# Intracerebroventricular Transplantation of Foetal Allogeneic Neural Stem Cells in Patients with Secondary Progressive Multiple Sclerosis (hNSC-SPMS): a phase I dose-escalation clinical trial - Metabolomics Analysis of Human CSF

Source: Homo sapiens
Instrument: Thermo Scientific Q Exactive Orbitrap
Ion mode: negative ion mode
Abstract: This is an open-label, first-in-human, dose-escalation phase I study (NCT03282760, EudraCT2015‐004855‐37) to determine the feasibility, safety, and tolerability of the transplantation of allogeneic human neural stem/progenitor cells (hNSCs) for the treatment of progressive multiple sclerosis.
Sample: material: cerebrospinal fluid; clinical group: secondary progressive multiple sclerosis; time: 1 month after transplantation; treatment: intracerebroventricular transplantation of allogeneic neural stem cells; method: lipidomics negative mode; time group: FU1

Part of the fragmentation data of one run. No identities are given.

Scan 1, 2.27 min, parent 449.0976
299.0266 | 1.00
282.9953 | 0.46
342.9619 | 0.37
208.9762 | 0.26
268.9424 | 0.25
358.9942 | 0.18
227.0056 | 0.14
389.0782 | 0.12
225.0070 | 0.12
377.0052 | 0.11
226.0094 | 0.08
266.9622 | 0.06
224.0287 | 0.05
245.7647 | 0.05

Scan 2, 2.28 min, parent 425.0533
257.4563 | 1.00
213.9613 | 0.93
87.3038 | 0.85
72.7199 | 0.82
92.0923 | 0.82
76.0518 | 0.80
72.4738 | 0.79
60.5917 | 0.74

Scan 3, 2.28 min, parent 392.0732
302.0248 | 1.00
285.9933 | 0.72
301.0239 | 0.56
284.9923 | 0.47
300.0260 | 0.29
283.9955 | 0.22
209.9756 | 0.19
210.9732 | 0.17
211.9741 | 0.15
269.9619 | 0.13
376.0478 | 0.12
320.0349 | 0.10
208.9760 | 0.09
304.0060 | 0.09

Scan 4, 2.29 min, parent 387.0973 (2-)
297.0469 | 1.00
149.0087 | 0.41
165.0399 | 0.36
89.0413 | 0.24
264.9845 | 0.17
299.0276 | 0.16
322.0421 | 0.11
407.9220 | 0.11
106.2297 | 0.10
151.6676 | 0.10
109.1296 | 0.10
227.7121 | 0.10
96.2579 | 0.10
93.6921 | 0.09

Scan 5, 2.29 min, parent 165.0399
149.0085 | 1.00
165.0399 | 0.16
74.9893 | 0.08
91.0207 | 0.05
93.0000 | 0.04

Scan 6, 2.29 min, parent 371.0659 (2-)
223.0280 | 1.00
89.0413 | 0.43
149.0088 | 0.38
297.5035 | 0.08
339.0023 | 0.08
81.1342 | 0.07
246.1090 | 0.07
96.9004 | 0.07
202.0087 | 0.07
89.3125 | 0.07
88.4335 | 0.06
271.2059 | 0.06
93.9893 | 0.06
157.8919 | 0.06

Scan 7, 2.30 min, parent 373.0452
91.0207 | 1.00
282.9953 | 0.85
357.0143 | 0.50
373.0455 | 0.35
358.9939 | 0.22
225.0072 | 0.18
89.0415 | 0.14
74.9893 | 0.13
92.9999 | 0.12
266.9658 | 0.08
149.0086 | 0.07
208.9757 | 0.06
225.0256 | 0.03
223.0287 | 0.03

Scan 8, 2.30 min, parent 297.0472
297.0473 | 1.00
149.0085 | 0.68
264.9846 | 0.50
281.0161 | 0.24
74.9896 | 0.04
93.0004 | 0.04
166.8125 | 0.03
132.8696 | 0.03

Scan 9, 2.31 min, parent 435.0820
299.0266 | 1.00
282.9956 | 0.37
208.9763 | 0.18
59.0123 | 0.13
389.0768 | 0.11
373.0463 | 0.07
317.0370 | 0.05
373.8740 | 0.04
266.9605 | 0.03
206.0342 | 0.03
90.1076 | 0.03
101.8554 | 0.02
128.1221 | 0.02

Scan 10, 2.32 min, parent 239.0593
223.0280 | 1.00
91.0207 | 0.10
74.9893 | 0.02

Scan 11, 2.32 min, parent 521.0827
340.9828 | 1.00
521.0837 | 0.52
431.0333 | 0.41
89.0412 | 0.37
282.9948 | 0.29
342.9600 | 0.25
371.0676 | 0.24
398.9667 | 0.20
415.0024 | 0.20
102.0899 | 0.18
126.0156 | 0.16
163.9966 | 0.16
57.9763 | 0.14
176.9740 | 0.13

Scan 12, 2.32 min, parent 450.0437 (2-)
300.0268 | 1.00
450.0435 | 0.78
343.9614 | 0.74
269.9431 | 0.50
359.9930 | 0.46
299.0258 | 0.39
283.9968 | 0.31
268.9423 | 0.31
342.9630 | 0.20
378.0037 | 0.18
390.0775 | 0.16
282.9939 | 0.14
208.9762 | 0.11
341.9844 | 0.11

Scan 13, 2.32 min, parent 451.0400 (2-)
301.0237 | 1.00
451.0429 | 0.93
344.9597 | 0.70
270.9401 | 0.56
360.9934 | 0.51
284.9938 | 0.46
268.9428 | 0.39
379.0021 | 0.28
299.0276 | 0.17
300.0278 | 0.15
210.9728 | 0.15
208.9761 | 0.13
342.9798 | 0.13
89.3442 | 0.11

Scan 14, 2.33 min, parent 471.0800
299.0268 | 1.00
282.9959 | 0.34
357.0142 | 0.17
208.9763 | 0.12
411.0495 | 0.09
301.0076 | 0.09
401.3207 | 0.07
389.0761 | 0.07
227.1138 | 0.06
396.9956 | 0.06
272.0726 | 0.06
209.1583 | 0.06
60.0455 | 0.05
54.0553 | 0.04

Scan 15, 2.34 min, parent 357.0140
357.0142 | 1.00
266.9629 | 0.26
297.0500 | 0.26
329.1183 | 0.24
77.0350 | 0.19
60.0448 | 0.18
60.0161 | 0.17
51.0262 | 0.16

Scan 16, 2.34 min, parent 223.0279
223.0280 | 1.00
74.9893 | 0.05
149.0085 | 0.04
206.9971 | 0.03
92.9999 | 0.02

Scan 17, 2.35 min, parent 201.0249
59.0124 | 1.00
201.0244 | 0.12
159.0141 | 0.05
157.0349 | 0.05

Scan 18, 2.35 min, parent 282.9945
223.0279 | 1.00
149.0083 | 0.04
74.9892 | 0.03
93.0000 | 0.03
282.9947 | 0.02
241.0382 | 0.02
206.9966 | 0.02

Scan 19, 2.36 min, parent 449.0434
299.0266 | 1.00
342.9621 | 0.87
449.0431 | 0.82
268.9431 | 0.75
358.9929 | 0.55
282.9954 | 0.40
377.0037 | 0.25
208.9759 | 0.20
340.9835 | 0.17
389.0742 | 0.12
266.9633 | 0.09
360.9733 | 0.09
433.0116 | 0.08
373.0443 | 0.08

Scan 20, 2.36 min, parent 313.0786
91.0207 | 1.00
223.0278 | 0.39
93.0000 | 0.15
74.9894 | 0.09
297.0475 | 0.06
89.0415 | 0.04

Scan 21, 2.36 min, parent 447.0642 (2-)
225.0072 | 1.00
223.0279 | 0.45
208.9762 | 0.17
357.0146 | 0.14
243.0180 | 0.06
464.1275 | 0.05
75.0173 | 0.04
58.9661 | 0.04
68.2410 | 0.04
77.1354 | 0.04
59.0571 | 0.04

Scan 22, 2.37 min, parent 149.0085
149.0085 | 1.00
74.9893 | 0.09
92.9999 | 0.05
59.9658 | 0.01
141.0548 | 0.01
68.9883 | 0.01

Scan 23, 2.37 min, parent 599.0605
418.9600 | 1.00
491.0001 | 0.11
509.0153 | 0.04
518.4921 | 0.03
127.1077 | 0.03
511.3898 | 0.03
167.1023 | 0.03

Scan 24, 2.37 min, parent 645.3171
299.0282 | 1.00
282.9948 | 0.30
475.9537 | 0.21
449.8711 | 0.20
151.1222 | 0.19
151.1095 | 0.19
65.9657 | 0.18

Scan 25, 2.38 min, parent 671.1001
490.9995 | 1.00
531.3236 | 0.07
212.8577 | 0.05
288.8937 | 0.05
155.0869 | 0.05
99.8772 | 0.05
61.0691 | 0.04

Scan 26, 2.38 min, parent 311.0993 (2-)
311.0994 | 1.00
89.0415 | 0.72
279.0364 | 0.28
221.0489 | 0.17
223.0283 | 0.17
114.0659 | 0.11
162.5320 | 0.10
55.3404 | 0.09
53.5512 | 0.08

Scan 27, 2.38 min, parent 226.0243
226.0259 | 1.00
209.9746 | 0.05
150.0081 | 0.05
74.9893 | 0.03
93.9991 | 0.03
94.9966 | 0.03
210.0151 | 0.02
127.1711 | 0.02
184.1089 | 0.02
164.8253 | 0.02
139.8264 | 0.02

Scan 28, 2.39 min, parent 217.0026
59.0124 | 1.00
174.9916 | 0.41
217.0029 | 0.16
132.9814 | 0.03
209.7616 | 0.02
83.0183 | 0.02
193.0565 | 0.02
158.8344 | 0.02

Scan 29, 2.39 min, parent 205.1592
205.1593 | 1.00
130.9769 | 0.02
127.1264 | 0.02
194.0403 | 0.02
102.9455 | 0.02
108.8815 | 0.02
133.1331 | 0.02

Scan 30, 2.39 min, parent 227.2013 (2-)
227.2012 | 1.00
208.9762 | 0.07
121.3576 | 0.06
91.4138 | 0.05
83.7285 | 0.05
60.0742 | 0.05
